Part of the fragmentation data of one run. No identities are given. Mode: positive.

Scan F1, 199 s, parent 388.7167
	[89.060, 100%]
	[103.037, 53%]
	[133.085, 69%]
	[166.088, 79%]
	[177.112, 41%]
	[188.100, 47%]
	[195.092, 59%]
	[210.119, 35%]
	[261.127, 31%]
	[380.203, 53%]

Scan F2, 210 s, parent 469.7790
	[89.059, 100%]
	[103.037, 37%]
	[133.086, 75%]
	[166.090, 44%]
	[177.113, 39%]
	[188.103, 23%]
	[210.121, 43%]
	[232.128, 24%]
	[461.265, 52%]
	[461.760, 20%]

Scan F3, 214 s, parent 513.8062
	[89.060, 69%]
	[133.085, 100%]
	[210.117, 50%]
	[221.138, 42%]
	[232.128, 38%]
	[254.144, 44%]
	[276.154, 50%]
	[505.297, 57%]
	[505.795, 55%]
	[513.806, 56%]

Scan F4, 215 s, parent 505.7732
	[89.058, 81%]
	[103.039, 100%]
	[133.086, 96%]
	[166.088, 26%]
	[177.111, 41%]
	[188.104, 27%]
	[217.107, 20%]
	[221.137, 27%]
	[261.130, 31%]
	[505.771, 37%]

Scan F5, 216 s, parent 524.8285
	[89.059, 97%]
	[133.086, 100%]
	[144.078, 20%]
	[177.112, 82%]
	[188.105, 18%]
	[199.124, 21%]
	[210.117, 18%]
	[221.139, 33%]
	[243.156, 23%]
	[523.274, 66%]

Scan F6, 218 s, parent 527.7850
	[89.058, 37%]
	[103.039, 89%]
	[133.087, 100%]
	[134.089, 22%]
	[173.083, 22%]
	[177.112, 69%]
	[191.090, 22%]
	[221.137, 41%]
	[378.030, 25%]
	[527.787, 26%]

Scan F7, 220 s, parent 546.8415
	[89.059, 100%]
	[103.038, 54%]
	[131.067, 16%]
	[133.087, 92%]
	[155.098, 20%]
	[177.114, 44%]
	[188.101, 16%]
	[217.109, 21%]
	[243.155, 25%]
	[545.282, 36%]

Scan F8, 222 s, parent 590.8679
	[89.059, 92%]
	[133.085, 87%]
	[177.112, 94%]
	[199.127, 20%]
	[221.140, 33%]
	[243.154, 24%]
	[254.137, 18%]
	[265.165, 20%]
	[589.317, 100%]
	[590.869, 26%]

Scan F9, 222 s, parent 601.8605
	[89.059, 59%]
	[133.085, 79%]
	[177.115, 40%]
	[210.120, 47%]
	[590.874, 49%]
	[591.371, 34%]
	[593.347, 100%]
	[593.843, 44%]
	[599.883, 29%]
	[601.859, 88%]

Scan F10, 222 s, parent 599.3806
	[89.059, 60%]
	[133.085, 78%]
	[144.077, 31%]
	[166.092, 40%]
	[177.111, 44%]
	[210.115, 26%]
	[590.868, 46%]
	[591.377, 36%]
	[593.348, 100%]
	[599.381, 58%]

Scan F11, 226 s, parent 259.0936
	[137.902, 3%]
	[151.022, 6%]
	[172.964, 4%]
	[183.138, 3%]
	[205.769, 6%]
	[215.113, 4%]
	[250.102, 4%]
	[259.095, 100%]

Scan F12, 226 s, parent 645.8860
	[89.059, 54%]
	[133.084, 53%]
	[177.111, 51%]
	[634.896, 60%]
	[635.397, 34%]
	[637.375, 37%]
	[637.874, 31%]
	[643.408, 63%]
	[643.907, 36%]
	[645.883, 100%]

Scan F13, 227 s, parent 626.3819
	[87.042, 7%]
	[89.059, 17%]
	[124.080, 6%]
	[133.084, 23%]
	[177.111, 9%]
	[199.127, 10%]
	[221.136, 10%]
	[541.002, 6%]
	[623.031, 100%]
	[624.033, 20%]

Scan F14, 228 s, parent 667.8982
	[89.058, 80%]
	[133.085, 78%]
	[177.114, 29%]
	[656.904, 36%]
	[657.411, 20%]
	[659.390, 38%]
	[659.890, 40%]
	[665.418, 69%]
	[665.930, 39%]
	[667.900, 100%]

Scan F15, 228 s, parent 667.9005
	[89.059, 100%]
	[133.085, 85%]
	[144.078, 19%]
	[177.110, 43%]
	[254.150, 20%]
	[659.387, 29%]
	[659.882, 20%]
	[665.420, 31%]
	[665.925, 49%]
	[667.903, 76%]

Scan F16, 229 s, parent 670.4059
	[87.042, 16%]
	[89.059, 62%]
	[133.085, 100%]
	[177.113, 73%]
	[221.142, 34%]
	[659.381, 31%]
	[659.891, 25%]
	[666.931, 20%]
	[667.904, 44%]
	[668.395, 38%]

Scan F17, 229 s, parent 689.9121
	[89.058, 20%]
	[133.086, 65%]
	[177.113, 18%]
	[678.917, 18%]
	[679.421, 14%]
	[681.394, 25%]
	[681.896, 18%]
	[687.438, 97%]
	[687.933, 22%]
	[689.911, 100%]

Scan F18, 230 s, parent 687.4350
	[87.043, 21%]
	[89.058, 55%]
	[133.085, 88%]
	[177.114, 45%]
	[265.160, 14%]
	[597.292, 14%]
	[678.922, 17%]
	[679.428, 25%]
	[681.904, 19%]
	[687.434, 100%]

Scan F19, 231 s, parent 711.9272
	[89.059, 25%]
	[133.085, 60%]
	[172.105, 19%]
	[177.112, 37%]
	[701.452, 25%]
	[703.404, 28%]
	[704.416, 16%]
	[709.453, 34%]
	[709.950, 56%]
	[711.931, 100%]

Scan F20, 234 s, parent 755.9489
	[89.059, 100%]
	[133.086, 92%]
	[265.161, 48%]
	[458.798, 32%]
	[537.314, 33%]
	[681.659, 36%]
	[744.959, 38%]
	[753.475, 70%]
	[753.996, 44%]
	[755.954, 97%]

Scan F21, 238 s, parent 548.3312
	[80.055, 17%]
	[89.058, 72%]
	[102.068, 26%]
	[133.085, 100%]
	[146.094, 30%]
	[155.101, 17%]
	[177.112, 43%]
	[188.104, 34%]
	[199.124, 19%]
	[221.138, 31%]

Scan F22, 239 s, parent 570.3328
	[89.058, 91%]
	[133.087, 100%]
	[134.087, 22%]
	[177.112, 72%]
	[188.100, 51%]
	[199.125, 22%]
	[210.115, 22%]
	[215.129, 28%]
	[568.325, 24%]
	[570.333, 33%]

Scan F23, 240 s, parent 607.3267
	[89.059, 4%]
	[131.069, 4%]
	[177.108, 6%]
	[180.101, 15%]
	[257.132, 7%]
	[301.155, 8%]
	[303.135, 8%]
	[303.169, 4%]
	[317.152, 6%]
	[607.331, 100%]

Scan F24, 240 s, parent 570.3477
	[87.044, 15%]
	[89.058, 100%]
	[124.082, 15%]
	[133.087, 63%]
	[155.100, 16%]
	[166.090, 36%]
	[177.112, 52%]
	[199.124, 27%]
	[221.138, 16%]
	[254.142, 23%]

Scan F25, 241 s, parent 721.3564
	[304.084, 37%]
	[305.090, 20%]
	[343.171, 25%]
	[367.163, 36%]
	[385.185, 16%]
	[411.161, 36%]
	[518.242, 15%]
	[596.276, 28%]
	[599.303, 17%]
	[721.356, 100%]

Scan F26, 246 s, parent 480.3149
	[89.059, 6%]
	[133.087, 6%]
	[146.092, 4%]
	[155.100, 5%]
	[168.111, 3%]
	[382.347, 100%]
	[383.299, 2%]
	[383.349, 33%]
	[384.352, 4%]
	[480.313, 26%]

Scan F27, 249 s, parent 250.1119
	[104.104, 4%]
	[134.050, 6%]
	[163.108, 4%]
	[182.052, 32%]
	[183.048, 8%]
	[184.043, 3%]
	[194.049, 5%]
	[199.017, 4%]
	[220.081, 4%]
	[250.114, 100%]

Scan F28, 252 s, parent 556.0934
	[89.061, 48%]
	[102.067, 38%]
	[133.085, 100%]
	[146.093, 29%]
	[155.101, 20%]
	[177.110, 37%]
	[210.117, 30%]
	[221.140, 27%]
	[229.146, 21%]
	[265.166, 21%]

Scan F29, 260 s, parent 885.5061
	[291.160, 15%]
	[343.168, 26%]
	[344.164, 15%]
	[635.363, 13%]
	[636.333, 18%]
	[636.363, 17%]
	[760.423, 26%]
	[762.431, 13%]
	[883.500, 40%]
	[885.519, 100%]

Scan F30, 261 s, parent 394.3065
	[83.048, 11%]
	[152.102, 10%]
	[207.189, 10%]
	[250.118, 8%]
	[286.992, 11%]
	[313.967, 9%]
	[369.198, 9%]
	[379.285, 18%]
	[380.301, 11%]
	[394.312, 100%]

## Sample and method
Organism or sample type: Homo sapiens
Acquired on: maXis impact HD
Run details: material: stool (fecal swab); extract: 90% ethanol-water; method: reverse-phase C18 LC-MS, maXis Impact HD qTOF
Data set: American Gut Phase 1 - Metabolomics
Keywords: human, stool, fecal, metabolome
Accession: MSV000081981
